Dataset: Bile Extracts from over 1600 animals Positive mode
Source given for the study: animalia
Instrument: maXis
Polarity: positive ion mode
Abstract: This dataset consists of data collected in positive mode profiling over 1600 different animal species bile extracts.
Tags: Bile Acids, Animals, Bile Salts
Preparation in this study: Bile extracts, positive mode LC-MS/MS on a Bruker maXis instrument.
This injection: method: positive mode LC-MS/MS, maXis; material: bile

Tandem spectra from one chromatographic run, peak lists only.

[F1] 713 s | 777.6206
# mass/charge  INTENSITY
775.594  999
777.620  487
519.359  358
225.110  257
226.951  235
491.334  223
197.075  149
497.382  132
241.135  112
521.359  99
775.485  93
227.135  92
209.121  91
111.074  89
773.627  71
520.353  71
143.080  68
551.521  67
283.270  64
438.187  64
226.107  61
336.915  61
565.512  58
298.034  57
313.270  52
470.365  52
200.974  51
124.112  49
139.148  49
491.279  46
522.391  46
467.361  45
492.343  45
299.185  45
357.079  44

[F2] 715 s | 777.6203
# mass/charge  INTENSITY
775.605  999
777.626  501
225.113  249
197.078  224
521.376  185
519.339  179
491.332  174
226.952  165
519.370  163
200.949  126
158.964  112
227.124  107
467.371  96
551.495  77
437.196  74
492.298  72
195.105  71
520.384  62
497.386  59
226.107  58
573.475  52
467.333  52
146.072  50
95.089  46
774.614  44
469.347  42
492.352  42
579.454  41
775.271  41
213.108  40
211.090  40
294.939  39
123.081  39
553.464  39
298.970  37
326.954  37

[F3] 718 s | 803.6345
# mass/charge  INTENSITY
226.952  999
801.624  365
158.960  154
435.259  135
225.116  112
498.898  112
362.907  89
362.937  85
294.939  85
430.903  81
547.405  79
519.375  78
227.950  70
226.910  64
521.383  59
436.284  50
200.939  49
433.293  49
107.960  48
545.341  42
270.984  41
319.220  41
237.090  40
329.031  40
174.956  39
331.166  39
226.104  39
577.516  39
718.517  38
801.299  38

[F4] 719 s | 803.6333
# mass/charge  INTENSITY
226.952  999
801.619  372
158.966  305
435.270  174
225.113  152
519.360  133
362.918  97
200.954  96
294.940  96
227.123  95
430.904  80
227.097  77
256.963  70
241.142  68
403.193  64
547.400  63
801.448  59
130.000  59
433.270  56
369.243  55
95.086  52
176.060  51
260.956  50
431.901  48
243.925  48
267.195  48
306.809  48
226.828  47
326.947  47
269.963  46
434.145  46
499.372  46

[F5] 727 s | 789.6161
# mass/charge  INTENSITY
226.952  999
789.618  446
243.944  397
158.968  248
225.112  164
216.924  155
336.925  120
533.387  119
362.935  118
294.936  118
227.952  116
519.376  112
200.944  97
244.977  95
380.916  85
270.981  75
534.378  71
158.942  68
505.345  66
312.932  62
378.877  60
378.926  58
404.907  56
225.226  56
124.085  55
787.630  54
244.938  53
447.885  51
587.503  51
233.912  50
364.929  50
134.992  48
379.893  48
446.908  48
311.916  45
787.525  45

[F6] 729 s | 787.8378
# mass/charge  INTENSITY
226.953  999
243.943  293
200.951  219
158.962  217
362.925  146
294.923  131
310.922  119
243.912  112
311.932  111
216.931  105
225.104  97
378.913  96
244.970  93
785.606  83
174.958  81
175.957  74
184.075  73
211.095  73
446.906  72
417.256  71
218.919  70
379.925  67
379.865  62
519.344  61
270.980  60
176.056  60
227.957  60
515.884  58
226.861  55
242.937  55
336.926  55
379.838  55
514.879  55
430.921  52
424.131  51
225.083  50

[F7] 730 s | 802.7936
# mass/charge  INTENSITY
226.951  999
200.950  414
158.964  228
362.921  200
294.937  146
336.923  95
270.980  90
192.916  73
326.899  72
420.883  65
184.081  61
336.883  61
461.854  61
227.953  61
369.212  60
243.934  59
226.876  58
462.875  58
462.840  58
328.888  56
430.785  55
216.926  55
344.853  55
176.965  53
259.898  52

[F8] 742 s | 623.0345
# mass/charge  INTENSITY
540.007  999
623.031  988
558.014  325
393.969  315
477.990  274
475.989  262
541.018  246
415.971  184
455.989  163
351.961  140
413.971  98
331.951  82
352.946  72
494.005  72
559.026  67
290.930  65
353.952  64
395.967  63
457.979  56
158.959  55
289.941  53
311.947  53
416.951  52
287.944  51
185.952  48
245.936  48
206.971  43
246.920  42
274.934  42
477.861  42
539.876  41
247.934  37
349.956  37
538.022  36
188.953  36
254.908  35

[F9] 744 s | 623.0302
# mass/charge  INTENSITY
540.004  999
623.030  896
477.987  494
393.966  281
558.018  278
475.993  260
455.992  253
331.953  160
415.975  155
541.008  150
413.966  108
351.961  104
333.950  74
457.976  70
269.934  69
539.893  64
125.993  64
289.937  63
559.019  59
371.971  50
290.921  49
456.983  47
393.916  45
349.960  43
411.983  42
435.983  42
494.000  40
291.942  40
309.956  40
539.848  40
391.976  38
495.985  38
353.958  38
352.929  37
287.947  37
478.965  36

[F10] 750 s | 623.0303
# mass/charge  INTENSITY
540.005  999
623.033  837
477.991  361
558.018  346
393.967  226
455.987  220
475.991  219
413.976  172
415.969  157
331.949  129
541.011  102
289.943  86
539.916  72
457.978  63
290.929  60
351.963  59
311.945  56
292.926  52
478.987  49
291.937  49
353.951  48
329.956  46
287.948  44
125.994  42
269.939  41
352.945  40
416.963  38
204.976  37
496.011  36
395.961  35
411.987  33
333.946  32
274.936  32
373.965  31
371.960  31
456.992  31

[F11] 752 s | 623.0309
# mass/charge  INTENSITY
540.004  999
623.032  912
477.989  374
558.018  284
393.972  261
475.994  224
455.988  204
413.975  185
331.957  142
415.967  131
541.011  114
351.957  101
289.944  80
457.978  69
125.994  68
353.950  61
559.021  54
291.943  54
333.952  51
269.937  48
373.961  48
311.947  47
287.943  47
478.982  44
329.953  41
274.931  40
290.921  39
602.033  36
456.989  35
395.964  35
394.960  34
245.939  34
349.960  34
411.972  34
248.981  33
310.994  31

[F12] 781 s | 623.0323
# mass/charge  INTENSITY
540.006  999
623.030  944
477.991  358
558.016  327
475.995  253
393.970  240
455.985  231
331.955  150
413.974  147
415.969  140
541.006  117
351.959  83
289.941  76
457.977  66
478.985  56
559.016  56
353.957  52
269.939  50
395.961  49
373.961  48
291.942  45
329.962  43
245.938  40
494.000  38
287.939  38
333.953  38
391.969  38
349.961  36
248.979  36
290.924  35

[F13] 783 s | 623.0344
# mass/charge  INTENSITY
540.005  999
623.032  924
477.990  380
558.017  350
393.969  249
475.992  216
455.983  206
413.977  189
415.974  133
331.954  127
541.006  120
289.943  94
351.957  89
457.983  79
291.944  62
373.961  58
329.955  56
395.968  56
478.989  55
353.957  50
311.946  48
269.934  48
333.952  45
290.930  41
496.001  38
391.973  35
349.967  35
352.944  35
125.991  34
287.946  34
247.936  34
411.977  32
559.017  31

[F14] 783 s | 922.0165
# mass/charge  INTENSITY
922.016  999
644.016  59
305.205  51
561.385  45
254.015  40

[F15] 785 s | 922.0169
# mass/charge  INTENSITY
922.015  999
789.997  116
515.339  67
494.804  65
644.015  61
301.138  59
360.853  53
595.032  52
164.920  51

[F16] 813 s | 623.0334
# mass/charge  INTENSITY
540.006  999
623.032  983
477.989  419
558.018  312
455.988  237
393.971  224
475.992  223
415.974  166
541.010  140
413.977  132
331.952  125
351.959  90
289.941  77
287.950  75
353.955  67
478.983  62
395.969  58
457.982  56
290.927  51
333.948  50
329.961  49
291.938  45
559.019  43
269.937  42
391.969  38
373.961  37
204.975  35
125.991  35

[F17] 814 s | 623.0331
# mass/charge  INTENSITY
540.006  999
623.031  833
477.986  421
558.017  306
475.993  210
455.988  206
393.968  200
415.970  153
413.976  146
331.954  129
541.007  111
351.960  99
289.945  74
457.983  67
353.955  63
291.938  58
329.958  54
478.994  53
269.935  51
559.025  48
352.947  44
290.928  43
391.973  41
373.957  40
395.965  40
349.963  39
125.993  37
354.946  36
245.938  35
476.994  35
333.947  33
311.943  31
267.939  31
416.958  30

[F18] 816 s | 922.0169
# mass/charge  INTENSITY
922.025  999
297.100  45
301.139  43
594.294  42
305.160  38
498.896  37

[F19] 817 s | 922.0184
# mass/charge  INTENSITY
922.019  999
645.009  70
677.994  62
259.134  58
685.672  55
165.063  54
301.107  53
